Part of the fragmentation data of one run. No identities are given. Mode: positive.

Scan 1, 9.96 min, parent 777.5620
strong (>30%): 777.570
weak (<5%): 170.008 195.208 217.092 226.950 236.121 270.801 297.257 311.253 371.172 385.239 386.246 389.283 413.268 414.260 445.170 532.371 567.458 665.823 685.296 697.545 711.935 763.527 773.633 774.616 775.390 775.503 775.543

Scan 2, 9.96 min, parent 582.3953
strong (>30%): 137.132 158.966 175.034 186.127 205.103 215.769 226.948 319.226 343.296 413.264 441.132 444.867 447.002 448.910 533.285 536.995 546.848 554.375 562.793 563.488 579.141 579.361 579.667 579.931 579.974 580.343 580.425 580.547

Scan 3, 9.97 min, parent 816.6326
strong (>30%): 413.267 425.268 427.279 429.238 430.238 816.636
medium (5-30%): 89.914 117.088 132.988 133.082 161.111 175.100 195.069 226.949 227.097 242.921 339.703 349.760 391.280 393.310 414.270 415.266 425.212 498.892 585.465 764.484 781.452 799.607

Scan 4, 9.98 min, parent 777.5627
strong (>30%): 777.571
weak (<5%): 413.266

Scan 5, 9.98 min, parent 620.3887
strong (>30%): 405.261 431.276 620.396
medium (5-30%): 151.142 184.892 226.952 231.118 253.156 259.297 263.189 281.902 291.100 311.287 352.897 374.888 405.302 406.260 407.272 413.258 432.276 448.880 468.927 560.374 560.539 582.910 617.443 618.415 618.496

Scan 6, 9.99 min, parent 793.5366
strong (>30%): 793.543
medium (5-30%): 158.969 172.119 194.006 212.107 218.102 238.906 263.131 264.932 320.865 393.299 403.994 405.339 408.381 410.802 413.266 414.263 420.131 427.283 456.837 487.161 491.250 603.748 610.932 659.430 790.481 790.604 791.546

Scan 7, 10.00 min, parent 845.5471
strong (>30%): 777.569 778.575
medium (5-30%): 177.088 216.925 226.948 413.260 445.181 458.323 487.135 495.575 508.554 511.275 605.411 716.796 779.483 779.565 845.554
weak (<5%): 117.955 157.075 177.123 252.875 291.885 371.160 414.264 506.168 542.932 677.447 777.047

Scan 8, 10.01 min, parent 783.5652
strong (>30%): 393.296 413.264
medium (5-30%): 301.141 394.302 395.305 414.268 779.581 780.573
weak (<5%): 78.046 146.122 159.997 161.958 172.014 189.013 211.163 218.102 325.033 331.305 375.262 411.310 415.274 444.264 446.168 447.860 449.285 524.812 713.523 781.847

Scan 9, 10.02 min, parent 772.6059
strong (>30%): 158.961 226.948 362.922 413.263 430.923 498.899 755.593 772.610
medium (5-30%): 133.093 139.937 235.153 242.929 268.862 273.184 274.250 388.283 407.296 414.272 431.302 563.369 596.280 605.392 605.930 634.870 695.433 738.519 768.412 770.844

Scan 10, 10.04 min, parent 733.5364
strong (>30%): 733.544
weak (<5%): 393.298 729.599 731.966

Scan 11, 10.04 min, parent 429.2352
strong (>30%): 226.951 360.323 427.284
medium (5-30%): 109.101 158.963 191.107 207.137 222.975 227.953 228.954 253.251 268.266 274.290 287.864 292.137 294.895 311.301 312.292 350.784 359.352 361.328 369.170 374.727 393.372 394.374 399.268 426.440 429.240

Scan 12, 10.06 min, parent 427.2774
strong (>30%): 427.282
medium (5-30%): 109.100 226.951 288.915 360.328 361.325 362.976 379.166 425.267
weak (<5%): 110.103 121.097 158.967 175.016 189.022 214.255 220.935 239.116 285.277 287.945 301.153 315.158 326.909 335.375 339.935 379.364 387.104 393.362 425.373

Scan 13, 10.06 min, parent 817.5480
strong (>30%): 413.267 427.281 428.285
medium (5-30%): 301.138 414.269 425.265 426.263 429.241 787.034
weak (<5%): 171.214 189.016 200.868 203.900 226.955 258.027 285.883 361.318 415.272 427.094 429.289 432.304 446.288 468.307 481.513 522.273 614.377 815.054 815.514

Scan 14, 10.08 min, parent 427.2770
strong (>30%): 427.281
medium (5-30%): 226.955 360.320 425.270
weak (<5%): 109.103 175.013 184.892 218.105 224.836 260.113 262.922 288.920 301.144 310.880 311.291 316.159 317.157 347.324 361.327 366.323 368.444 379.275 383.176 385.176 413.271 424.467 425.496

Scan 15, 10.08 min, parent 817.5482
strong (>30%): 413.267 414.270 427.283
medium (5-30%): 226.949 301.141 315.156 415.275 425.267 428.285 429.239
weak (<5%): 189.017 252.882 302.143 346.027 426.260 429.289 431.241 445.297 455.292 480.522 536.793 578.362 715.887 746.443 786.524 788.037 814.557 815.665

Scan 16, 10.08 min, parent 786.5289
strong (>30%): 393.296 786.535
medium (5-30%): 218.106 226.947 242.928 243.938 245.229 310.923 337.160 352.901 394.304 412.951 413.270 414.323 415.268 445.137 445.182 447.316 448.831 449.279 450.287 451.375 634.886 722.446 751.911 761.326 779.114 784.066

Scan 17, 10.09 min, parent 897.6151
strong (>30%): 897.625
medium (5-30%): 149.019 158.964 226.952 417.359 494.566 495.301 508.579 509.565 690.522 893.675
weak (<5%): 146.104 243.937 288.926 321.267 335.219 336.933 362.923 430.924 457.843 495.339 497.303 511.357 557.370 587.047 623.883 689.518 871.530

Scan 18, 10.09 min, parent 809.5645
strong (>30%): 809.572
medium (5-30%): 135.082 200.953 226.944 253.974 265.964 329.241 343.127 404.807 409.207 413.265 414.269 415.207 415.275 416.278 418.323 419.312 420.348 421.235 426.235 472.235 475.397 497.290 498.911 519.054 583.532 596.394 807.550

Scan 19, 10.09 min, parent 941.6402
strong (>30%): 151.838 176.034 226.950 279.885 339.136 356.304 362.928 428.282 896.837
medium (5-30%): 215.127 227.956 264.923 273.214 274.135 350.252 413.268 424.048 432.254 533.056 566.884 634.846 635.874 677.677 734.508 823.355 828.760 893.003 910.668

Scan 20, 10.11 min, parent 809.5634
strong (>30%): 809.575
medium (5-30%): 146.116 226.958 228.952 242.014 303.158 308.894 331.172 363.913 413.266 414.267 415.276 419.231 427.289 428.292 450.819 474.218 517.242 534.859 581.045 638.406 659.182 694.460 773.609 793.029 806.602 806.648 807.555

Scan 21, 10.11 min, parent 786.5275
strong (>30%): 786.536
medium (5-30%): 219.091 226.952 328.274 338.348 362.911 385.220 389.263 393.297 412.503 413.271 414.254 414.270 427.283 446.179 449.332 451.366 451.398 514.706 514.883 560.447 562.503 603.388 716.457 774.511 783.539 784.052 784.571

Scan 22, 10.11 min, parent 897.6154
strong (>30%): 897.624
medium (5-30%): 65.008 226.951 243.120 250.964 278.250 288.926 360.334 362.930 393.292 393.375 413.262 413.336 427.288 494.335 494.568 495.301 495.575 496.309 497.352 514.359 515.745 557.231 559.246 560.555 624.858 630.387 697.778

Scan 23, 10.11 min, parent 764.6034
strong (>30%): 427.282
medium (5-30%): 428.284 429.284
weak (<5%): 157.126 226.957 273.112 301.141 315.161 360.325 362.915 413.269 424.438 425.262 429.240 430.238 445.305 468.304 761.606

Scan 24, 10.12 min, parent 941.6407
strong (>30%): 218.923 226.106 226.952 271.139 294.935 306.894 337.807 362.936 395.920 414.299 428.280 430.921 466.527 486.258 510.750 536.609 537.402 548.377 555.333 682.363 702.939 855.252 916.345 926.003 937.704 938.592 938.696 939.634

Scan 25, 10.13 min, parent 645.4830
strong (>30%): 199.092 227.962 246.146 279.180 307.124 320.857 338.340 362.921 368.964 374.874 405.941 406.956 427.282 486.298 491.150 502.781 513.290 527.343 574.769 577.271 642.397 642.445 642.933 643.333 643.429 643.492 643.691 643.959

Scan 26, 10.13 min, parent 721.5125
strong (>30%): 721.521
medium (5-30%): 90.981 158.959 177.110 186.883 226.951 247.919 270.248 271.283 318.221 378.903 411.065 427.277 436.788 439.275 448.148 465.325 484.794 517.365 518.855 552.827 554.845 654.439 686.460 717.509 717.971 718.344 719.503

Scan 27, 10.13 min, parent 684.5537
strong (>30%): 130.162 133.092 167.066 277.174 374.897 667.541 682.402 684.563
medium (5-30%): 79.962 158.961 210.069 243.943 264.072 276.735 277.102 277.149 277.225 278.142 279.137 285.015 293.156 341.349 447.399 491.970 532.294 614.367 618.384 681.952

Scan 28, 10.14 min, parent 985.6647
strong (>30%): 985.678
medium (5-30%): 151.030 158.967 226.952 243.943 292.975 315.225 323.089 336.915 361.283 362.946 375.213 413.259 427.289 450.819 482.876 512.344 569.514 575.146 579.360 581.059 612.874 709.380 714.826 787.949 806.789 938.178 982.749

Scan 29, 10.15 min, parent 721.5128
strong (>30%): 721.520
medium (5-30%): 184.884 216.922 226.953 229.138 232.093 237.227 242.924 304.923 319.223 320.860 331.172 362.945 413.267 427.272 430.910 454.289 514.859 515.885 524.512 716.823 718.811 719.224 719.506
weak (<5%): 158.956 229.105 347.160 429.297

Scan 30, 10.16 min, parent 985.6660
strong (>30%): 985.681
medium (5-30%): 158.960 160.967 216.925 226.951 243.940 339.267 343.868 352.897 393.192 413.266 424.900 435.005 480.543 498.901 524.818 526.826 574.148 594.547 641.461 685.468 750.819 764.062 784.326 828.644 851.797 852.000 853.592

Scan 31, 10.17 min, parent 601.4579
strong (>30%): 601.464
weak (<5%): 128.147 128.957 158.969 162.100 172.116 185.081 263.123 263.151 346.245 362.831 362.922 382.833 440.376 484.543 486.301 498.937 515.695 554.863 556.814 581.476 585.807 586.429 594.319 597.419 598.890 599.341 599.889

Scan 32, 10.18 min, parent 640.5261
strong (>30%): 154.104 177.117 190.126 194.195 235.129 236.131 247.126 305.184 314.310 427.277 453.183 518.324 573.428 623.505 638.581
medium (5-30%): 158.959 165.086 237.110 239.134 283.261 305.250 371.169 372.227 434.831 443.538 510.893 515.280 607.367

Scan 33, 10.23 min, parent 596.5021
strong (>30%): 139.150 144.002 160.080 177.110 199.115 216.146 248.885 254.866 259.933 306.907 310.302 312.338 331.172 362.921 384.661 388.868 424.909 427.285 460.337 530.527 531.307 550.742 569.262 579.486 580.450 593.414 594.417 594.897

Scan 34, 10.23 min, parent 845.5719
strong (>30%): 427.280 439.279 441.296 443.256
medium (5-30%): 158.961 226.956 264.965 315.165 362.922 428.286 440.282 442.299 444.261 445.252 508.543 509.547 777.575 845.572
weak (<5%): 274.102 289.259 299.065 314.843 316.157 438.191 443.384 511.744 704.369 778.586

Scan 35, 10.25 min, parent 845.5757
strong (>30%): 427.281 428.282 439.280 441.298 443.255
medium (5-30%): 226.953 315.156 371.163 429.283 440.285 442.068 442.106 442.302 444.261 508.536 777.560 845.571
weak (<5%): 133.079 144.846 157.001 227.271 313.165 316.158 387.723 430.282 430.914 441.098 713.449

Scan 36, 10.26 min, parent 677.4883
strong (>30%): 677.497
medium (5-30%): 155.077 159.997 171.066 172.114 177.168 202.082 216.093 226.948 240.197 252.875 258.286 274.171 295.949 304.315 323.246 338.341 340.346 356.656 378.349 379.914 408.905 427.278 461.327 472.898 646.940 662.475 675.491

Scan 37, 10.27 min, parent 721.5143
strong (>30%): 721.522
weak (<5%): 156.084 158.961 174.945 215.161 226.950 227.959 243.114 244.136 266.281 269.865 310.916 359.264 417.264 427.277 469.245 518.247 518.922 573.395 601.384 651.880 653.517 697.845 718.375 718.820 719.566 719.610 719.824

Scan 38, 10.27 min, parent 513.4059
strong (>30%): 513.411
weak (<5%): 108.078 142.938 184.889 226.951 239.137 242.924 299.344 331.817 362.926 371.176 374.889 379.912 410.859 413.266 427.287 433.065 442.288 447.242 451.955 472.780 482.312 510.343 510.551 510.585 510.843 511.346 511.816

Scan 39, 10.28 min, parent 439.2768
strong (>30%): 439.279
medium (5-30%): 144.932 171.001 189.014 201.941 222.987 243.940 254.110 260.896 284.263 311.677 316.176 336.195 357.217 371.179 372.173 436.472 437.258

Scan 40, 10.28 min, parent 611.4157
strong (>30%): 611.422
medium (5-30%): 174.114 200.953 207.097 269.960 273.694 321.192 359.205 427.286 472.898 474.950 475.232 503.378 508.297 524.371 534.425 540.330 542.817 562.365 563.332 576.394 609.435
weak (<5%): 158.966 405.928 577.348 605.089 608.314 609.397

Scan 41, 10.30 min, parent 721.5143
strong (>30%): 721.524
weak (<5%): 158.966 197.079 200.102 226.949 227.127 229.099 305.169 306.898 319.187 320.868 327.190 362.923 371.172 437.208 503.776 517.301 523.492 575.384 616.830 650.885 661.682 684.954 691.474 702.232 717.965 719.504 719.828

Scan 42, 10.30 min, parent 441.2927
strong (>30%): 441.296
medium (5-30%): 299.179 315.164 371.162 439.284 439.509
weak (<5%): 148.960 171.006 226.954 228.037 272.990 285.724 353.234 360.326 385.348 406.206 425.356 437.038 438.508 439.157

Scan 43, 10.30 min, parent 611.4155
strong (>30%): 115.113 133.983 145.873 172.106 174.004 200.955 201.952 207.095 226.951 240.271 255.162 278.140 283.257 283.971 355.181 405.913 424.384 427.286 441.296 444.268 457.298 472.888 474.109 512.285 521.582 526.009 576.884 608.771

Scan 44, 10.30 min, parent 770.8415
strong (>30%): 226.953 362.924 430.910 766.554 767.558 768.555
medium (5-30%): 133.084 158.967 160.973 215.094 226.882 243.120 255.229 287.146 289.013 302.205 320.725 357.894 365.139 427.283 428.288 429.318 473.068 498.898 566.889 634.883 637.350 767.960

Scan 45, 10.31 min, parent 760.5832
strong (>30%): 427.282
medium (5-30%): 91.051 143.086 192.110 226.952 232.097 233.171 274.145 279.190 287.134 303.157 317.115 428.160 428.291 430.902 468.312 469.273 505.292 619.421 629.093 658.043 689.486 692.460 697.300 727.487 757.495 757.553 758.512

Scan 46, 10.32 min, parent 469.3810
strong (>30%): 427.281 469.386
medium (5-30%): 428.285 429.288 466.535 467.538
weak (<5%): 149.006 159.117 184.886 197.984 200.950 217.174 257.857 265.957 294.137 315.162 336.917 352.650 386.325 403.310 426.370 427.134 430.288 431.306 451.367 466.313 466.818 467.283

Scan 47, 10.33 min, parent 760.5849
strong (>30%): 427.281 428.286
medium (5-30%): 115.077 149.099 158.961 167.089 226.951 227.931 232.105 275.240 288.918 291.233 343.137 357.153 404.794 433.065 438.211 439.284 453.306 561.680 622.307 625.852 626.883 727.507 743.562 757.536 757.585 760.589

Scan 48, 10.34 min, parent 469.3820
strong (>30%): 427.282 469.385
medium (5-30%): 428.283 429.292 467.537
weak (<5%): 153.122 200.957 205.000 215.207 246.835 316.115 336.927 341.237 345.985 360.333 370.937 400.816 401.194 405.390 423.121 428.228 430.291 466.070 466.324 466.432 466.532 466.805 467.781

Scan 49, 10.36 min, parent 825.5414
strong (>30%): 427.280 825.537
medium (5-30%): 158.959 174.056 216.924 226.952 290.079 304.697 362.933 394.139 398.993 405.316 407.318 413.261 424.493 425.356 441.298 442.308 445.278 447.149 472.895 556.846 657.668 658.939 689.501 821.593 822.602 823.595

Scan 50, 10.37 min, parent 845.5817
strong (>30%): 427.283 441.298 442.301
medium (5-30%): 428.286 439.281 443.302
weak (<5%): 315.158 425.361 429.287 440.285 443.253 845.589

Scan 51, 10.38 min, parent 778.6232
strong (>30%): 441.297
medium (5-30%): 158.963 220.932 226.950 230.040 289.117 306.892 315.155 358.205 439.271 439.306 442.300 442.863 443.259 447.915 453.195 498.887 508.394 644.303 646.326 647.339 647.835 690.529 708.476 710.389 740.336 748.453 775.882

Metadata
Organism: Cyanobacteria
Mass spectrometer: maXis
Preparation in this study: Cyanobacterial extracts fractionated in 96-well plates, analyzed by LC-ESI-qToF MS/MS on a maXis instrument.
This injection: method: LC-ESI-qToF MS/MS, maXis
Dataset: Cyanobacteria
Repository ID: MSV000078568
